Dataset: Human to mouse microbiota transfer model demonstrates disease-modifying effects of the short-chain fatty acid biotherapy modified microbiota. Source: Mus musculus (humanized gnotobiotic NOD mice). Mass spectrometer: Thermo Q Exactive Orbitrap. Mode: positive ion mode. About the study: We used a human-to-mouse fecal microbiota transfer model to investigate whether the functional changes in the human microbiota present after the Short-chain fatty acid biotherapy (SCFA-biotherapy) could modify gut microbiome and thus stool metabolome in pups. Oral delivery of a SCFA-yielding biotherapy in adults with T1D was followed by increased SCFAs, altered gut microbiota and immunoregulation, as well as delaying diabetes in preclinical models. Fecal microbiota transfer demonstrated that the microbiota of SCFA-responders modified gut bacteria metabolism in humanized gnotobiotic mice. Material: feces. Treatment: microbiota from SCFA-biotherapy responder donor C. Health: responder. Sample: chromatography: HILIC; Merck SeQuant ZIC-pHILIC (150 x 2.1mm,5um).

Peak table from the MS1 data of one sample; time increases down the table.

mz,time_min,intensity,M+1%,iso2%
119.090,12.40,2.3e6,-,-
313.152,12.40,1.8e6,-,-
220.170,12.40,1.3e6,-,-
229.081,12.40,1.3e6,-,-
321.115,12.40,1.2e6,-,-
202.071,12.41,5.5e6,-,-
206.066,12.41,3.0e6,-,-
371.143,12.41,2.9e6,-,-
245.150,12.41,1.6e6,-,-
535.083,12.41,1.3e6,-,-
256.093,12.43,5.0e6,-,-
234.134,12.43,2.8e6,-,-
225.134,12.43,1.4e6,-,-
203.053,12.43,1.2e6,-,-
424.208,12.43,1.1e6,-,-
211.106,12.44,4.0e6,-,-
357.179,12.44,3.5e6,-,-
208.118,12.44,2.1e6,-,-
309.129,12.44,1.8e6,-,-
369.166,12.44,1.3e6,-,-
152.076,12.46,1.4e6,-,-
302.086,12.46,1.2e6,-,-
134.081,12.47,4.4e6,-,-
214.072,12.47,4.3e6,-,-
253.155,12.47,3.4e6,-,-
216.123,12.47,3.2e6,-,-
114.066,12.47,1.3e6,-,-
258.134,12.49,5.3e6,-,-
152.057,12.49,3.9e6,-,-
329.183,12.49,3.0e6,-,-
173.092,12.49,2.2e6,-,-
210.063,12.49,1.7e6,-,-
341.134,12.49,1.6e6,-,-
116.054,12.49,1.5e6,-,-
359.162,12.49,1.4e6,-,-
199.071,12.49,1.3e6,-,-
233.133,12.50,4.0e6,-,-
254.124,12.50,1.4e6,-,-
366.131,12.50,1.3e6,-,-
148.097,12.52,5.8e6,-,-
234.145,12.52,4.1e6,-,-
343.163,12.52,4.0e6,-,-
314.172,12.52,1.6e6,-,-
167.082,12.52,1.3e6,-,-
407.166,12.53,5.0e6,-,-
219.134,12.53,2.5e6,-,-
273.002,12.55,2.5e6,-,-
262.140,12.55,1.4e6,-,-
384.156,12.55,1.2e6,-,-
385.160,12.55,1.1e6,-,-
162.055,12.56,2.3e6,-,-
230.152,12.56,1.3e6,-,-
321.131,12.56,1.3e6,-,-
116.103,12.58,3.9e6,-,-
116.040,12.58,2.2e6,-,-
348.192,12.58,1.3e6,-,-
408.170,12.58,1.1e6,-,-
200.176,12.59,4.4e6,-,-
289.139,12.59,2.7e6,-,-
427.245,12.59,1.8e6,-,-
250.093,12.59,1.1e6,-,-
176.128,12.61,4.2e6,-,-
224.056,12.61,2.3e6,-,-
375.177,12.61,1.5e6,-,-
439.187,12.61,1.4e6,-,-
160.035,12.62,3.1e6,-,-
200.027,12.62,2.9e6,-,-
363.176,12.62,2.5e6,-,-
402.240,12.62,1.5e6,-,-
381.165,12.62,1.2e6,-,-
258.145,12.62,1.1e6,-,-
366.083,12.62,1.1e6,-,-
405.136,12.65,1.9e6,-,-
383.229,12.65,1.2e6,-,-
327.158,12.67,2.8e6,-,-
310.150,12.67,2.4e6,-,-
246.037,12.67,1.5e6,-,-
322.188,12.67,1.3e6,-,-
157.097,12.67,1.1e6,-,-
342.239,12.67,1.1e6,-,-
224.092,12.68,3.1e6,-,-
701.494,12.68,3.0e6,-,-
345.165,12.68,1.7e6,-,-
333.179,12.70,4.6e6,22,-
268.093,12.70,4.4e6,-,-
379.171,12.70,3.1e6,-,-
299.136,12.71,4.7e6,-,-
247.166,12.71,3.3e6,-,-
259.092,12.71,2.6e6,-,-
337.162,12.71,2.4e6,-,-
306.081,12.71,1.6e6,-,-
410.165,12.71,1.4e6,-,-
273.145,12.73,5.1e6,-,-
284.100,12.73,4.0e6,-,-
331.150,12.73,2.3e6,-,-
247.058,12.73,2.1e6,-,-
217.155,12.73,1.8e6,-,-
229.155,12.73,1.4e6,-,-
231.146,12.73,1.2e6,-,-
230.126,12.73,1.2e6,-,-
172.072,12.74,1.3e6,-,-
433.039,12.74,1.2e6,-,-
195.113,12.74,1.2e6,-,-
231.080,12.74,1.1e6,-,-
227.103,12.74,1.1e6,-,-
240.135,12.76,2.3e6,-,-
175.061,12.76,2.0e6,-,-
413.073,12.76,1.6e6,-,-
387.176,12.76,1.4e6,-,-
179.111,12.76,1.2e6,-,-
355.149,12.76,1.2e6,-,-
221.113,12.77,1.9e6,-,-
320.097,12.77,1.7e6,-,-
299.160,12.77,1.4e6,-,-
269.040,12.77,1.1e6,-,-
702.496,12.77,1.1e6,-,-
327.116,12.79,5.5e6,-,-
186.113,12.79,2.9e6,-,-
210.098,12.79,2.0e6,-,-
315.168,12.79,1.5e6,-,-
306.137,12.79,1.4e6,-,-
176.603,12.79,1.3e6,-,-
288.203,12.80,4.7e6,-,-
210.113,12.80,3.7e6,-,-
116.036,12.80,1.5e6,-,-
273.119,12.80,1.3e6,-,-
189.087,12.82,4.4e6,-,-
215.053,12.82,3.6e6,-,-
160.156,12.82,1.8e6,-,-
169.028,12.82,1.5e6,-,-
308.161,12.82,1.5e6,-,-
382.170,12.82,1.2e6,-,-
375.140,12.83,3.3e6,-,-
260.197,12.83,3.3e6,-,-
230.103,12.83,3.2e6,-,-
303.155,12.83,3.2e6,-,-
321.130,12.83,2.7e6,-,-
143.082,12.83,2.2e6,-,-
365.170,12.83,1.2e6,-,-
285.107,12.83,1.1e6,-,-
245.061,12.83,1.1e6,-,-
278.064,12.83,1.1e6,-,-
165.095,12.85,2.7e6,-,-
298.129,12.85,2.6e6,-,-
275.074,12.85,1.6e6,-,-
248.150,12.85,1.5e6,-,-
418.197,12.85,1.4e6,-,-
331.114,12.85,1.2e6,-,-
252.086,12.85,1.1e6,-,-
175.080,12.86,3.1e6,-,-
184.072,12.86,1.5e6,-,-
226.082,12.86,1.5e6,-,-
204.124,12.86,1.4e6,-,-
218.040,12.86,1.4e6,-,-
221.122,12.86,1.4e6,-,-
392.190,12.86,1.3e6,-,-
799.172,12.86,1.1e6,-,-
243.096,12.88,5.6e6,-,-
240.097,12.88,2.1e6,-,-
347.124,12.88,2.0e6,-,-
368.182,12.88,1.6e6,-,-
307.102,12.88,1.6e6,-,-
470.188,12.88,1.3e6,-,-
351.251,12.88,1.3e6,-,-
411.260,12.88,1.1e6,-,-
292.139,12.89,3.5e6,-,-
271.101,12.89,1.8e6,-,-
304.102,12.89,1.6e6,-,-
347.181,12.89,1.4e6,-,-
369.165,12.89,1.4e6,-,-
255.096,12.89,1.2e6,-,-
475.326,12.91,4.8e6,-,-
174.087,12.91,3.8e6,-,-
391.187,12.91,3.5e6,-,-
248.125,12.91,2.5e6,-,-
294.119,12.91,1.7e6,-,-
492.170,12.91,1.5e6,-,-
434.166,12.91,1.3e6,-,-
425.240,12.92,3.2e6,-,-
350.097,12.92,2.9e6,-,-
439.187,12.92,1.5e6,-,-
274.128,12.92,1.2e6,-,-
494.225,12.92,1.2e6,-,-
256.118,12.94,3.0e6,-,-
160.078,12.94,2.6e6,-,-
196.059,12.94,2.3e6,-,-
265.112,12.94,2.2e6,-,-
268.080,12.94,1.5e6,-,-
314.171,12.94,1.4e6,-,-
460.241,12.94,1.1e6,-,-
160.115,12.95,5.6e6,-,-
227.064,12.95,2.5e6,-,-
156.077,12.95,2.2e6,-,-
343.112,12.95,2.2e6,-,-
254.124,12.95,1.8e6,-,-
394.172,12.95,1.5e6,-,-
398.156,12.95,1.4e6,-,-
270.109,12.95,1.3e6,-,-
205.091,12.95,1.2e6,-,-
160.104,12.95,1.2e6,-,-
234.918,12.95,1.2e6,-,-
291.139,12.95,1.2e6,-,-
296.113,12.95,1.2e6,-,-
296.135,12.95,1.1e6,-,-
146.128,12.97,4.8e6,-,-
300.106,12.97,2.1e6,-,-
329.084,12.97,1.2e6,-,-
161.131,12.98,5.6e6,-,-
147.115,12.98,4.4e6,-,-
332.194,12.98,3.8e6,-,-
330.116,12.98,3.6e6,-,-
382.170,12.98,2.4e6,-,-
400.209,12.98,2.3e6,-,-
397.122,12.98,1.9e6,-,-
373.209,12.98,1.9e6,-,-
237.124,12.98,1.7e6,-,-
123.044,12.98,1.7e6,-,-
87.044,12.98,1.5e6,-,-
218.139,12.98,1.5e6,-,-
155.011,12.98,1.5e6,-,-
476.329,12.98,1.4e6,-,-
344.134,12.98,1.3e6,-,-
368.181,12.98,1.3e6,-,-
208.181,12.98,1.2e6,-,-
226.046,12.98,1.2e6,-,-
147.044,12.98,1.1e6,-,-
383.181,12.98,1.1e6,-,-
203.103,13.00,1.9e6,-,-
343.163,13.00,1.8e6,-,-
330.149,13.00,1.7e6,-,-
316.152,13.00,1.5e6,-,-
88.076,13.00,1.4e6,-,-
261.108,13.00,1.1e6,-,-
258.134,13.02,3.9e6,-,-
234.078,13.02,3.7e6,-,-
161.092,13.02,3.2e6,-,-
214.119,13.02,2.4e6,-,-
168.946,13.02,2.0e6,-,-
176.084,13.02,1.2e6,-,-
341.134,13.02,1.2e6,-,-
146.141,13.03,4.9e6,-,-
319.162,13.03,4.8e6,23,-
160.161,13.03,4.7e6,-,-
160.152,13.03,4.1e6,-,-
146.134,13.03,3.8e6,-,-
345.046,13.03,2.9e6,-,-
302.087,13.03,2.3e6,-,-
146.072,13.03,1.9e6,-,-
355.150,13.03,1.7e6,-,-
314.208,13.03,1.6e6,-,-
192.124,13.03,1.1e6,-,-
192.109,13.05,4.1e6,-,-
183.077,13.05,1.4e6,-,-
346.112,13.05,1.4e6,-,-
209.129,13.05,1.1e6,-,-
202.108,13.06,5.8e6,15,-
323.064,13.06,5.5e6,19,-
155.045,13.06,1.9e6,-,-
400.173,13.06,1.2e6,-,-
234.108,13.06,1.2e6,-,-
289.090,13.06,1.1e6,-,-
308.135,13.08,5.3e6,-,-
277.090,13.08,3.9e6,-,-
298.102,13.08,2.4e6,-,-
351.128,13.08,1.8e6,-,-
187.072,13.08,1.2e6,-,-
460.241,13.08,1.1e6,-,-
277.123,13.09,5.4e6,-,-
208.119,13.09,3.6e6,-,-
247.129,13.09,3.6e6,-,-
335.135,13.09,3.3e6,-,-
144.102,13.09,1.9e6,-,-
266.064,13.09,1.4e6,-,-
381.165,13.09,1.4e6,-,-
282.154,13.09,1.3e6,-,-
198.077,13.11,4.9e6,-,-
260.149,13.11,2.3e6,-,-
289.152,13.11,1.7e6,-,-
297.119,13.11,1.5e6,-,-
348.144,13.11,1.3e6,-,-
203.053,13.12,3.4e6,-,-
225.037,13.12,1.5e6,-,-
231.145,13.12,1.4e6,-,-
430.158,13.14,1.3e6,-,-
267.098,13.14,1.2e6,-,-
344.155,13.14,1.2e6,-,-
305.085,13.14,1.1e6,-,-
462.224,13.14,1.1e6,-,-
288.108,13.15,5.1e6,-,-
415.171,13.15,1.9e6,-,-
423.261,13.15,1.7e6,-,-
188.092,13.17,2.6e6,-,-
413.073,13.17,2.1e6,-,-
345.179,13.17,1.7e6,-,-
188.036,13.17,1.7e6,-,-
300.120,13.17,1.6e6,-,-
282.119,13.17,1.5e6,-,-
217.091,13.17,1.3e6,-,-
281.150,13.18,4.7e6,-,-
290.123,13.18,2.6e6,-,-
349.111,13.18,1.8e6,-,-
231.117,13.18,1.8e6,-,-
172.067,13.18,1.6e6,-,-
390.107,13.20,4.5e6,20,-
220.082,13.20,3.4e6,-,-
280.140,13.20,2.1e6,-,-
435.055,13.20,1.5e6,-,-
201.088,13.21,4.2e6,-,-
274.188,13.21,2.0e6,-,-
259.140,13.21,1.3e6,-,-
255.085,13.21,1.1e6,-,-
215.065,13.23,1.7e6,-,-
395.063,13.23,1.6e6,-,-
300.107,13.23,1.2e6,-,-
340.187,13.23,1.1e6,-,-
408.118,13.24,4.5e6,18,-
280.212,13.24,1.7e6,-,-
410.193,13.24,1.6e6,-,-
206.139,13.24,1.3e6,-,-
161.100,13.24,1.3e6,-,-
190.119,13.26,4.6e6,-,-
180.078,13.26,2.1e6,-,-
329.132,13.26,1.1e6,-,-
239.151,13.27,2.9e6,-,-
301.103,13.27,2.5e6,-,-
290.150,13.27,1.6e6,-,-
231.098,13.29,4.7e6,-,-
292.103,13.29,3.0e6,-,-
362.144,13.29,2.3e6,-,-
197.091,13.29,1.5e6,-,-
296.135,13.29,1.5e6,-,-
313.115,13.29,1.4e6,-,-
275.136,13.29,1.3e6,-,-
267.135,13.30,2.9e6,-,-
256.093,13.30,2.5e6,-,-
286.176,13.30,2.4e6,-,-
187.108,13.30,1.6e6,-,-
246.182,13.30,1.3e6,-,-
243.134,13.30,1.1e6,-,-
287.124,13.32,5.0e6,-,-
245.064,13.33,2.5e6,-,-
203.140,13.35,2.3e6,-,-
222.134,13.35,2.1e6,-,-
285.157,13.36,1.5e6,-,-
301.176,13.36,1.5e6,-,-
453.272,13.36,1.1e6,-,-
310.114,13.38,5.7e6,-,-
248.113,13.38,5.7e6,-,-
338.142,13.38,1.3e6,-,-
216.098,13.38,1.2e6,-,-
194.103,13.39,5.8e6,-,-
332.096,13.39,3.4e6,-,-
253.155,13.39,2.2e6,-,-
246.134,13.39,2.1e6,-,-
292.152,13.39,2.0e6,-,-
281.112,13.39,1.6e6,-,-
294.145,13.41,2.8e6,-,-
236.113,13.41,2.4e6,-,-
442.143,13.41,1.5e6,-,-
352.187,13.41,1.2e6,-,-
217.155,13.41,1.1e6,-,-
263.144,13.42,2.6e6,-,-
262.069,13.42,1.9e6,-,-
240.123,13.42,1.8e6,-,-
314.148,13.44,2.0e6,-,-
274.140,13.44,1.4e6,-,-
186.088,13.44,1.4e6,-,-
367.198,13.44,1.2e6,-,-
180.087,13.46,3.9e6,-,-
402.151,13.46,3.1e6,-,-
211.606,13.46,2.2e6,-,-
255.146,13.47,4.2e6,13,-
399.261,13.47,4.2e6,26,-
401.204,13.47,2.1e6,-,-
305.172,13.47,2.0e6,-,-
368.061,13.47,1.1e6,-,-
319.151,13.49,3.7e6,-,-
158.093,13.49,2.6e6,-,-
243.145,13.49,2.5e6,-,-
122.024,13.49,1.8e6,-,-
347.157,13.49,1.4e6,-,-
441.236,13.50,2.9e6,-,-
366.064,13.50,2.2e6,-,-
355.186,13.50,1.6e6,-,-
245.113,13.52,2.4e6,-,-
436.240,13.52,2.2e6,-,-
354.203,13.52,1.7e6,-,-
143.082,13.52,1.5e6,-,-
325.102,13.52,1.1e6,-,-
222.098,13.53,5.4e6,-,-
260.161,13.53,1.9e6,-,-
195.077,13.53,1.1e6,-,-
272.161,13.55,2.7e6,-,-
304.163,13.55,2.5e6,-,-
240.108,13.55,1.2e6,-,-
314.172,13.55,1.1e6,-,-
363.189,13.56,4.0e6,-,-
397.245,13.56,2.9e6,22,-
357.165,13.56,2.1e6,-,-
324.190,13.56,1.3e6,-,-
